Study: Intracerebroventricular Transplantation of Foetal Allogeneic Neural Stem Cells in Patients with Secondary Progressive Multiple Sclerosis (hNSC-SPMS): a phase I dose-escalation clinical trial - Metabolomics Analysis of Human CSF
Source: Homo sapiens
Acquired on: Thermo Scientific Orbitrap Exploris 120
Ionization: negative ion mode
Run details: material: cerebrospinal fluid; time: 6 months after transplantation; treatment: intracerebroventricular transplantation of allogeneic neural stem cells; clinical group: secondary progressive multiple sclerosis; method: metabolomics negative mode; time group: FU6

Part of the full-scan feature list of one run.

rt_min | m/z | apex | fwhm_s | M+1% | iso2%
1.83 | 248.080 | 5.6e6 | 1 | 24 | -
1.83 | 171.103 | 1.8e6 | 2 | 10 | -
1.83 | 179.057 | 3.6e6 | 1 | 6 | 6
1.83 | 187.134 | 2.5e6 | 1 | 9 | -
1.84 | 161.046 | 3.9e6 | 1 | 6 | 7
1.84 | 228.161 | 1.5e6 | 1 | - | -
1.84 | 315.181 | 1.6e6 | 1 | 17 | -
1.85 | 227.041 | 3.7e6 | 1 | - | -
1.85 | 139.076 | 1.5e6 | 1 | - | -
1.86 | 299.044 | 2.0e6 | 4 | 5 | 2
1.86 | 243.160 | 1.6e6 | 1 | 13 | -
1.87 | 285.083 | 5.5e6 | 6 | - | -
1.87 | 275.054 | 4.1e6 | 6 | 8 | -
1.87 | 240.077 | 2.7e6 | 6 | - | -
1.87 | 240.081 | 2.0e6 | 6 | - | -
1.87 | 241.074 | 1.8e6 | 6 | - | -
1.87 | 447.134 | 1.7e6 | 1 | 21 | -
1.88 | 181.036 | 2.1e6 | 1 | - | -
1.89 | 239.078 | 2.6e7 | 6 | - | -
1.89 | 299.099 | 9.5e6 | 6 | - | -
1.89 | 277.051 | 1.6e6 | 6 | 7 | 8
1.89 | 261.098 | 3.6e6 | 1 | 9 | 6
1.89 | 321.120 | 1.9e6 | 1 | 9 | -
1.90 | 242.176 | 1.3e7 | 1 | 14 | 1
1.92 | 151.040 | 1.4e6 | 1 | - | -
1.92 | 223.028 | 6.4e7 | 1 | - | -
1.92 | 241.039 | 2.0e7 | 1 | 5 | 10
1.92 | 224.028 | 9.6e6 | 1 | - | -
1.92 | 225.025 | 6.1e6 | 1 | - | -
1.92 | 242.038 | 3.4e6 | 1 | - | -
1.92 | 277.016 | 2.1e6 | 1 | - | -
1.92 | 287.044 | 2.0e6 | 1 | - | -
1.92 | 127.001 | 1.5e6 | 23 | 4 | -
1.93 | 277.184 | 3.2e6 | 2 | - | -
1.93 | 165.041 | 1.8e8 | 1 | 4 | 7
1.93 | 225.062 | 4.5e7 | 1 | 6 | 7
1.93 | 166.040 | 1.9e7 | 1 | 5 | 4
1.93 | 239.060 | 1.6e7 | 1 | 6 | 1
1.93 | 149.010 | 1.3e7 | 1 | 3 | 7
1.93 | 226.062 | 4.9e6 | 1 | 8 | -
1.93 | 211.046 | 4.8e6 | 1 | 4 | -
1.93 | 141.017 | 4.6e6 | 26 | 5 | -
1.93 | 240.059 | 2.2e6 | 1 | 8 | -
1.93 | 150.009 | 1.4e6 | 1 | - | -
1.94 | 261.098 | 7.9e6 | 1 | 8 | 8
1.94 | 307.104 | 2.0e6 | 1 | - | -
1.94 | 321.120 | 1.7e6 | 1 | 11 | -
1.95 | 223.028 | 1.1e8 | 1 | 5 | 10
1.95 | 265.148 | 4.1e7 | 1 | 14 | 4
1.95 | 241.039 | 3.2e7 | 1 | 5 | 10
1.95 | 224.028 | 1.6e7 | 1 | 5 | 6
1.95 | 297.153 | 1.3e7 | 1 | 17 | 5
1.95 | 242.039 | 4.8e6 | 1 | 9 | 8
1.95 | 299.026 | 4.7e6 | 2 | 5 | 12
1.95 | 277.016 | 2.2e6 | 1 | - | -
1.95 | 287.044 | 1.7e6 | 1 | - | -
1.95 | 305.031 | 1.5e6 | 2 | - | -
1.96 | 221.121 | 1.4e7 | 11 | 10 | 4
1.96 | 291.200 | 2.4e6 | 2 | 22 | -
1.96 | 143.108 | 8.7e7 | 1 | 9 | -
1.96 | 225.111 | 4.9e6 | 1 | 9 | -
1.96 | 211.095 | 3.4e6 | 1 | 10 | -
1.96 | 305.215 | 2.7e6 | 1 | 17 | -
1.96 | 309.205 | 1.6e6 | 1 | - | -
1.97 | 311.169 | 3.2e7 | 1 | 17 | 5
1.97 | 279.164 | 4.9e6 | 1 | 14 | 5
1.98 | 309.174 | 8.7e6 | 1 | 15 | -
1.99 | 223.798 | 1.5e6 | 9 | - | -
1.99 | 353.200 | 5.8e6 | 1 | 16 | -
2.00 | 325.184 | 3.3e7 | 1 | 20 | 4
2.00 | 293.179 | 1.1e7 | 1 | 13 | 4
2.00 | 421.227 | 3.0e6 | 1 | 20 | -
2.00 | 397.227 | 2.9e6 | 1 | - | -
2.00 | 215.165 | 2.4e6 | 1 | 12 | -
2.01 | 323.190 | 1.6e6 | 1 | - | -
2.01 | 177.077 | 5.7e6 | 1 | 6 | 7
2.01 | 317.037 | 3.6e6 | 1 | - | -
2.01 | 377.058 | 1.7e6 | 1 | - | -
2.01 | 363.042 | 1.5e6 | 1 | - | -
2.02 | 301.006 | 1.8e6 | 1 | - | -
2.02 | 339.200 | 2.1e7 | 1 | 19 | 5
2.03 | 293.176 | 2.6e6 | 1 | 17 | -
2.03 | 343.213 | 1.8e6 | 1 | 18 | -
2.03 | 307.195 | 1.6e6 | 1 | 15 | -
2.03 | 299.026 | 3.1e6 | 2 | 4 | 15
2.03 | 337.206 | 3.0e6 | 1 | - | -
2.04 | 224.028 | 5.4e6 | 1 | 6 | 6
2.04 | 315.076 | 3.8e6 | 1 | 5 | 9
2.04 | 225.025 | 3.6e6 | 1 | - | -
2.04 | 301.060 | 2.5e6 | 1 | - | -
2.05 | 373.045 | 2.9e6 | 2 | - | -
2.05 | 381.232 | 1.9e6 | 1 | - | -
2.05 | 321.211 | 1.6e6 | 1 | - | -
2.06 | 223.028 | 3.7e7 | 1 | 6 | 10
2.06 | 224.028 | 5.4e6 | 1 | 6 | 6
2.06 | 375.024 | 3.0e6 | 1 | 20 | 14
2.06 | 132.868 | 2.3e6 | 10 | - | -
2.07 | 297.047 | 8.5e7 | 2 | - | -
2.07 | 298.046 | 1.4e7 | 2 | 11 | 11
2.07 | 315.058 | 1.2e7 | 2 | - | -
